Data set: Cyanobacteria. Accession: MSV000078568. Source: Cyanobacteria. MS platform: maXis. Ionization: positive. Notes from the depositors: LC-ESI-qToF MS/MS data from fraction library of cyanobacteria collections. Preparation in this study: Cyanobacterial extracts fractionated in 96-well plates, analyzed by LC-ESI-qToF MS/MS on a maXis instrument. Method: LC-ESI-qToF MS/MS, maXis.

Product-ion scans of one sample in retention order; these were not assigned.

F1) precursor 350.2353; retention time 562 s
113.040; 88
134.105; 77
166.046; 84
173.094; 67
201.166; 67
227.159; 95
241.202; 95
267.215; 96
275.205; 93
313.296; 100
331.260; 63

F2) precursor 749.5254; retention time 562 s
90.925; 9
197.150; 9
225.090; 10
226.951; 12
230.134; 9
283.259; 9
301.185; 10
321.150; 10
385.234; 13
386.253; 9
549.374; 12
683.430; 12
709.379; 95
710.380; 28
710.451; 11
711.378; 51
712.380; 15
749.531; 100

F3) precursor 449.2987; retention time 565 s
156.098; 8
226.952; 11
243.944; 12
337.179; 14
338.192; 14
351.198; 8
377.231; 8
382.300; 8
392.232; 100
393.240; 48
393.306; 8
394.240; 15
406.310; 7
411.263; 8
446.282; 8
447.241; 10
447.276; 14
449.302; 80

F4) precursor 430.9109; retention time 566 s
125.099; 9
144.105; 7
158.963; 21
183.171; 8
226.953; 100
228.947; 8
236.127; 7
259.026; 8
266.221; 7
295.928; 8
311.293; 7
312.304; 7
367.895; 7
387.260; 8
422.232; 7
429.170; 8
429.289; 7
429.320; 38

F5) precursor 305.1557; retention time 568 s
108.043; 9
121.089; 6
149.027; 9
159.079; 7
170.931; 6
193.120; 6
200.154; 9
201.028; 7
216.896; 6
241.186; 8
261.218; 8
280.863; 6
281.207; 6
289.185; 7
303.107; 10
303.139; 12
303.248; 8
305.158; 100

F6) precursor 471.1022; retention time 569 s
116.053; 4
128.145; 6
144.076; 3
172.115; 19
173.116; 3
265.144; 3
286.033; 7
297.055; 3
303.099; 2
401.299; 2
402.747; 2
429.267; 3
445.354; 3
468.278; 3
468.531; 3
469.185; 3
469.290; 12
471.106; 100

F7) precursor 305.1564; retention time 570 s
95.084; 6
95.099; 7
121.102; 6
123.119; 6
133.043; 5
135.114; 7
149.134; 9
157.125; 8
160.992; 6
177.171; 7
179.139; 8
195.132; 6
197.125; 7
252.881; 5
303.106; 6
303.133; 10
303.238; 7
305.158; 100

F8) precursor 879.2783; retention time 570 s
116.064; 2
128.145; 2
172.114; 18
173.124; 5
178.057; 2
226.951; 3
286.037; 7
288.027; 3
348.206; 2
397.162; 3
457.437; 3
471.104; 100
472.105; 26
473.102; 58
474.102; 13
474.183; 2
475.097; 11
815.511; 5

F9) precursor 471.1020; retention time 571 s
116.051; 6
116.111; 1
128.140; 2
129.147; 1
172.116; 14
173.118; 4
179.113; 2
270.021; 3
286.037; 5
314.305; 2
316.170; 1
395.162; 2
468.353; 2
468.541; 2
469.229; 1
469.290; 6
469.379; 2
471.104; 100

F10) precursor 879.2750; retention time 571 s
116.051; 6
117.055; 3
128.144; 5
163.113; 4
172.116; 26
226.954; 6
288.069; 4
320.858; 3
411.271; 3
471.104; 100
472.108; 38
472.253; 3
473.101; 51
474.104; 7
475.102; 7
517.254; 3
520.350; 3
759.587; 3

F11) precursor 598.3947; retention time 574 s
135.110; 6
189.087; 6
197.970; 5
226.952; 6
232.135; 6
320.185; 6
325.068; 10
415.268; 5
456.769; 6
483.262; 6
532.262; 6
587.394; 6
595.381; 26
595.846; 6
595.919; 9
596.390; 16
596.423; 21
598.398; 100

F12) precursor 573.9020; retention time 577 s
148.086; 29
177.116; 30
232.978; 37
243.135; 35
259.949; 38
276.157; 37
377.213; 43
439.264; 32
440.244; 33
513.409; 38
540.344; 30
563.410; 38
565.394; 37
565.874; 31
566.402; 32
570.860; 50
571.369; 34
573.896; 100

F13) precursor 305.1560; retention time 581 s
135.117; 5
149.095; 4
177.161; 6
198.186; 5
234.235; 6
237.149; 4
261.225; 10
261.888; 4
263.934; 4
281.912; 4
291.875; 4
293.281; 4
301.189; 6
302.124; 3
303.102; 10
303.154; 9
303.233; 11
305.158; 100

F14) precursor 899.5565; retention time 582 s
187.113; 11
199.030; 12
226.953; 38
295.128; 20
297.145; 16
297.182; 11
315.195; 11
328.197; 12
362.929; 19
363.193; 13
371.232; 11
460.217; 11
463.245; 12
531.302; 17
631.366; 13
832.517; 11
897.550; 14
899.562; 100

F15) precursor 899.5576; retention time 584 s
177.090; 6
226.955; 10
295.135; 9
297.182; 6
327.193; 9
329.209; 7
355.225; 6
363.196; 10
364.197; 6
447.261; 5
457.301; 6
461.285; 5
563.723; 6
881.571; 6
895.545; 7
897.545; 11
897.619; 6
899.562; 100

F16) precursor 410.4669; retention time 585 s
95.080; 14
107.969; 10
172.109; 15
191.103; 11
196.107; 12
217.122; 14
245.066; 11
252.167; 13
266.968; 11
278.185; 13
324.014; 11
335.225; 11
340.834; 11
359.248; 14
371.147; 11
382.174; 11
408.189; 11
410.471; 100

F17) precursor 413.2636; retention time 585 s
91.052; 3
142.077; 3
155.105; 3
166.090; 2
210.017; 3
301.136; 4
324.229; 3
347.171; 3
352.280; 4
366.808; 2
371.159; 3
393.310; 2
395.377; 3
410.471; 14
411.250; 4
411.345; 4
411.471; 10
413.266; 100

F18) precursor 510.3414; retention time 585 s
105.069; 6
122.072; 6
161.136; 8
210.116; 7
242.853; 6
254.146; 11
281.237; 7
339.208; 8
373.716; 6
471.108; 8
500.367; 7
507.326; 14
507.798; 7
508.289; 6
508.333; 10
508.370; 10
508.540; 7
510.343; 100

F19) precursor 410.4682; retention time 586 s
107.088; 11
143.087; 15
254.250; 12
272.114; 15
274.991; 12
309.262; 23
329.248; 13
343.222; 12
352.292; 13
371.150; 12
384.987; 13
399.316; 15
401.658; 12
410.470; 100

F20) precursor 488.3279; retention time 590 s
157.097; 6
173.126; 9
177.110; 6
219.018; 6
286.986; 6
314.248; 7
351.706; 7
373.120; 7
413.268; 27
414.275; 8
443.009; 6
477.334; 6
477.841; 7
485.302; 6
485.794; 10
486.305; 9
486.496; 6
488.329; 100

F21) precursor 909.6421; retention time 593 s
158.965; 11
205.123; 10
226.951; 33
238.908; 10
371.062; 9
401.932; 10
491.269; 10
515.331; 9
522.598; 16
529.353; 10
605.867; 12
634.927; 17
635.875; 10
702.873; 15
727.478; 11
771.843; 9
838.405; 10
909.642; 100

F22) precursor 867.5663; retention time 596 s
135.119; 11
159.086; 15
163.141; 13
193.155; 13
216.926; 11
254.971; 11
327.307; 12
413.261; 18
414.265; 18
464.118; 11
469.907; 12
480.546; 20
481.352; 11
592.807; 11
665.449; 11
833.562; 16
865.619; 100
867.576; 69

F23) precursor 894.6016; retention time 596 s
144.088; 51
152.084; 50
158.963; 74
165.129; 54
192.109; 52
217.119; 100
226.952; 64
229.121; 68
240.128; 56
257.160; 48
288.931; 52
297.177; 71
363.190; 94
379.261; 51
413.263; 72
431.258; 71
498.914; 75
581.412; 54

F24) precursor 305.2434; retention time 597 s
104.983; 1
141.127; 2
184.900; 1
191.222; 2
193.001; 1
197.081; 2
223.036; 2
230.869; 2
231.998; 2
232.985; 2
252.154; 3
301.124; 2
301.148; 2
303.106; 3
303.139; 5
303.175; 2
303.235; 1
305.246; 100

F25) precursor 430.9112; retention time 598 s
144.024; 11
149.022; 9
158.963; 32
173.139; 11
184.896; 18
197.117; 11
199.117; 11
205.158; 12
226.953; 100
227.950; 14
290.188; 11
306.239; 11
341.183; 10
375.195; 10
428.233; 11
428.299; 11
429.233; 14
429.314; 32

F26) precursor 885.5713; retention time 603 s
158.962; 5
226.950; 7
268.956; 4
301.139; 5
362.924; 4
379.202; 2
413.265; 36
414.271; 16
415.271; 2
430.248; 2
430.909; 3
495.300; 100
496.302; 33
497.305; 6
498.349; 2
883.570; 9
885.578; 14

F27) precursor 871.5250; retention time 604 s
301.140; 5
413.266; 100
414.269; 26
415.270; 5
480.550; 10
481.251; 10
481.553; 2
482.257; 4
867.566; 2

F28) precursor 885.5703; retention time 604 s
135.116; 9
190.130; 9
193.122; 9
226.955; 11
243.939; 9
362.927; 10
413.267; 49
414.274; 21
415.261; 9
492.546; 11
495.300; 100
496.304; 33
497.305; 13
498.898; 11
515.313; 18
883.563; 30
883.847; 9
885.571; 31

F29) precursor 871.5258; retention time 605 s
237.167; 9
261.131; 7
301.171; 10
413.177; 7
413.265; 100
414.269; 10
428.374; 7
479.348; 13
480.548; 60
481.259; 16
481.549; 40
482.570; 8
483.303; 10
735.676; 7
751.519; 7
803.482; 9
868.582; 16
869.575; 9

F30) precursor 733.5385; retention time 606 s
200.957; 10
211.114; 9
226.954; 17
231.056; 9
274.222; 13
283.279; 9
387.188; 11
395.256; 9
403.270; 11
430.912; 11
465.280; 13
482.268; 9
511.296; 9
519.297; 9
729.409; 9
729.486; 10
730.561; 12
733.540; 100

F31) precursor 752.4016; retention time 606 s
183.103; 5
362.919; 5
381.268; 6
413.266; 10
523.227; 5
693.346; 9
694.356; 6
696.347; 6
709.379; 100
710.385; 74
710.570; 6
711.380; 58
712.376; 36
713.388; 8
714.387; 5
749.536; 14
750.531; 10
752.402; 8

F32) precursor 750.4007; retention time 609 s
163.082; 4
217.139; 4
225.132; 4
226.946; 5
240.149; 4
243.136; 4
317.909; 3
355.192; 4
362.202; 4
693.346; 9
695.337; 5
709.378; 100
710.381; 51
711.376; 41
711.491; 4
712.379; 25
713.379; 4
747.509; 4

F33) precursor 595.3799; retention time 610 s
120.991; 12
133.091; 9
135.003; 9
148.071; 9
186.895; 9
203.158; 10
226.955; 9
279.181; 8
332.308; 8
341.182; 8
346.778; 9
434.277; 8
461.776; 9
468.277; 11
525.280; 16
526.296; 8
593.266; 9
595.380; 100

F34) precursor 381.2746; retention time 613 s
107.086; 6
158.964; 8
161.096; 7
174.932; 6
175.954; 9
206.888; 6
215.062; 8
226.953; 11
231.211; 7
243.942; 9
259.035; 7
295.079; 9
296.867; 7
307.138; 6
341.675; 7
368.961; 8
379.194; 12
381.276; 100

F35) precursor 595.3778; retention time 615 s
125.933; 10
135.119; 12
153.095; 12
158.963; 10
174.012; 9
177.116; 9
221.146; 10
252.872; 10
273.149; 9
275.105; 12
399.264; 10
432.268; 9
509.265; 9
525.293; 12
526.290; 9
589.391; 12
593.451; 10
595.380; 100

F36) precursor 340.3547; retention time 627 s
135.015; 9
161.804; 8
203.068; 9
239.149; 9
298.309; 8
301.148; 10
323.165; 7
340.358; 100

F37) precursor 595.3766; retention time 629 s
158.963; 12
163.947; 10
169.101; 10
173.075; 14
174.086; 12
179.118; 10
185.882; 11
223.101; 10
226.266; 12
285.969; 11
333.943; 10
362.930; 14
407.309; 13
430.916; 17
525.289; 21
529.295; 10
575.422; 11
595.380; 100

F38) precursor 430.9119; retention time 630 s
126.029; 4
157.047; 5
158.964; 19
184.896; 5
205.035; 4
226.952; 100
227.959; 6
283.176; 5
320.869; 10
362.923; 18
362.954; 7
365.110; 6
415.255; 7
416.262; 6
428.290; 6
428.358; 8
429.277; 7
429.322; 10

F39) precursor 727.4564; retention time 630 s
157.097; 7
226.951; 11
228.959; 7
252.875; 8
252.904; 8
253.892; 8
296.137; 7
299.162; 8
307.229; 9
320.857; 7
339.193; 9
343.082; 7
429.253; 7
524.822; 13
553.357; 8
683.138; 8
723.478; 7
727.459; 100

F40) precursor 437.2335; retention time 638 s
150.098; 12
184.886; 12
185.895; 10
187.069; 15
190.905; 9
258.146; 9
260.039; 10
265.951; 9
300.964; 9
310.183; 9
356.315; 10
371.148; 9
371.172; 16
390.847; 13
434.286; 26
435.227; 9
435.288; 12
437.235; 100

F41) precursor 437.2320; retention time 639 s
162.998; 5
189.010; 7
198.965; 5
199.148; 5
201.093; 5
239.953; 5
301.144; 5
315.164; 5
320.862; 5
352.158; 5
361.250; 5
369.106; 5
394.207; 5
395.211; 5
422.833; 5
434.286; 8
435.293; 12
437.238; 100

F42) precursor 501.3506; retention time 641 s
151.097; 10
158.965; 19
162.998; 10
175.011; 10
203.110; 23
226.952; 100
227.955; 16
235.134; 9
252.803; 10
294.957; 10
308.325; 10
362.927; 18
388.846; 12
437.232; 12
441.295; 10
499.264; 10
499.374; 15
501.351; 16

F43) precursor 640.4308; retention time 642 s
131.085; 30
135.010; 37
150.935; 32
183.119; 29
226.952; 55
232.978; 37
281.948; 40
283.268; 31
305.310; 29
312.307; 33
364.175; 30
404.918; 30
430.900; 29
447.284; 30
472.897; 34
538.829; 30
621.347; 33
640.428; 100

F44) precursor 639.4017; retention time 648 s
135.006; 12
156.076; 11
165.022; 14
173.160; 10
226.954; 21
249.158; 10
272.200; 10
283.264; 25
311.294; 12
359.218; 17
439.190; 11
488.892; 13
521.396; 11
569.316; 25
636.565; 14
637.348; 11
637.415; 16
639.408; 100

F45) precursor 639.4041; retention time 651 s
133.013; 8
158.963; 6
215.065; 7
226.951; 14
232.993; 7
261.147; 7
283.261; 11
301.212; 7
311.291; 12
337.183; 7
364.923; 7
456.305; 7
524.370; 7
592.434; 6
636.506; 11
637.391; 12
637.521; 10
639.406; 100

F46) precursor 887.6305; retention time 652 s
158.968; 7
160.972; 6
226.947; 8
255.050; 6
275.165; 6
338.976; 6
341.200; 6
374.189; 6
450.233; 8
455.269; 6
455.312; 100
456.317; 29
457.319; 10
458.278; 6
494.565; 6
715.867; 6
816.526; 6
884.583; 8

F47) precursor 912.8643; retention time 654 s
217.019; 11
226.953; 27
294.936; 10
320.862; 15
409.195; 10
430.909; 13
455.307; 17
481.561; 14
494.564; 100
495.569; 41
496.571; 21
500.060; 11
583.381; 11
686.705; 10
741.876; 11
756.972; 12
909.642; 26
910.636; 17

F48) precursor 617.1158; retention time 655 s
224.069; 2
226.956; 2
281.051; 3
297.083; 3
299.076; 3
302.067; 2
355.068; 2
356.073; 1
357.072; 2
375.076; 2
430.905; 1
447.902; 2
481.262; 2
613.342; 3
614.177; 2
614.342; 2
615.450; 3
617.119; 100

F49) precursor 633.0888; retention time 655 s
158.963; 24
201.065; 10
214.150; 10
226.951; 100
295.955; 12
357.210; 10
361.366; 10
362.929; 53
365.106; 11
430.916; 51
431.941; 12
455.299; 16
498.897; 31
500.122; 11
629.332; 10
630.513; 12
631.445; 10
633.094; 93

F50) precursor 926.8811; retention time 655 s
197.122; 6
216.917; 6
226.951; 20
227.199; 11
235.146; 6
245.147; 8
430.907; 9
494.564; 100
494.968; 6
495.568; 46
496.570; 14
496.604; 6
497.220; 6
777.000; 7
786.783; 7
860.535; 6
923.015; 6
923.870; 6

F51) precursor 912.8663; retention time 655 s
137.013; 10
158.961; 10
226.950; 27
268.854; 9
362.924; 22
397.231; 9
455.311; 9
484.846; 10
494.565; 100
495.572; 30
496.566; 17
581.657; 10
673.373; 9
702.835; 10
712.762; 9
894.910; 10
909.639; 13
909.829; 10

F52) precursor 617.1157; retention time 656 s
223.066; 2
226.951; 2
243.941; 1
283.054; 1
297.082; 2
299.081; 2
300.063; 2
355.071; 2
356.073; 2
357.071; 2
362.927; 1
373.096; 1
375.084; 1
546.143; 1
613.339; 2
614.344; 3
615.464; 1
617.120; 100

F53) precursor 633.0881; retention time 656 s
103.015; 10
158.963; 33
182.111; 10
226.953; 100
239.090; 12
243.936; 10
294.871; 12
300.071; 10
301.224; 10
320.876; 11
362.926; 45
363.927; 13
383.209; 10
430.915; 40
432.918; 10
498.906; 19
566.905; 13
633.094; 79

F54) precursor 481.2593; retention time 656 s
127.148; 9
149.020; 6
167.037; 6
179.065; 6
199.168; 6
231.780; 7
234.162; 6
293.175; 6
295.111; 6
320.011; 6
346.993; 6
401.877; 6
441.296; 95
441.343; 7
442.298; 29
461.276; 6
466.372; 6
481.260; 100

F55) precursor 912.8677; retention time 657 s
135.013; 8
158.961; 14
171.029; 8
226.953; 15
235.088; 10
265.963; 9
362.941; 9
377.191; 9
421.345; 8
494.565; 100
495.571; 33
573.832; 9
584.473; 9
653.287; 9
668.492; 8
668.785; 8
909.376; 8
910.678; 10

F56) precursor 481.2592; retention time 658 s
102.094; 4
158.971; 3
228.225; 4
232.095; 4
268.307; 4
296.233; 3
312.089; 3
428.009; 4
433.361; 4
440.274; 4
441.298; 37
443.310; 3
478.312; 4
478.523; 6
479.193; 4
479.253; 5
479.712; 5
481.262; 100

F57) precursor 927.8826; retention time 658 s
135.006; 7
157.100; 5
201.096; 5
226.951; 19
227.189; 5
242.927; 8
265.960; 5
281.734; 7
362.932; 8
494.565; 100
495.570; 47
496.573; 11
499.438; 5
502.480; 5
625.382; 5
651.844; 6
752.506; 6
833.608; 5

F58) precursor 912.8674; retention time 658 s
147.116; 10
158.969; 9
187.072; 9
226.953; 18
242.921; 9
278.245; 10
282.316; 9
284.155; 9
328.092; 9
400.215; 9
435.967; 10
441.210; 11
447.166; 10
455.313; 10
494.567; 100
495.570; 45
689.948; 9
837.952; 11

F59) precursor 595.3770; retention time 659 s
158.963; 13
173.082; 11
216.922; 8
226.945; 8
230.110; 8
234.289; 9
235.112; 9
252.872; 8
299.082; 13
388.850; 9
393.906; 8
525.282; 15
527.410; 8
552.949; 8
591.310; 8
593.369; 8
593.414; 10
595.380; 100

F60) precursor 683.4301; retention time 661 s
179.067; 6
181.950; 6
213.225; 6
226.951; 16
343.030; 6
348.176; 7
397.889; 6
455.334; 6
457.305; 6
498.913; 6
511.967; 6
515.282; 6
583.487; 7
613.257; 7
614.384; 7
679.999; 6
681.470; 7
683.432; 100
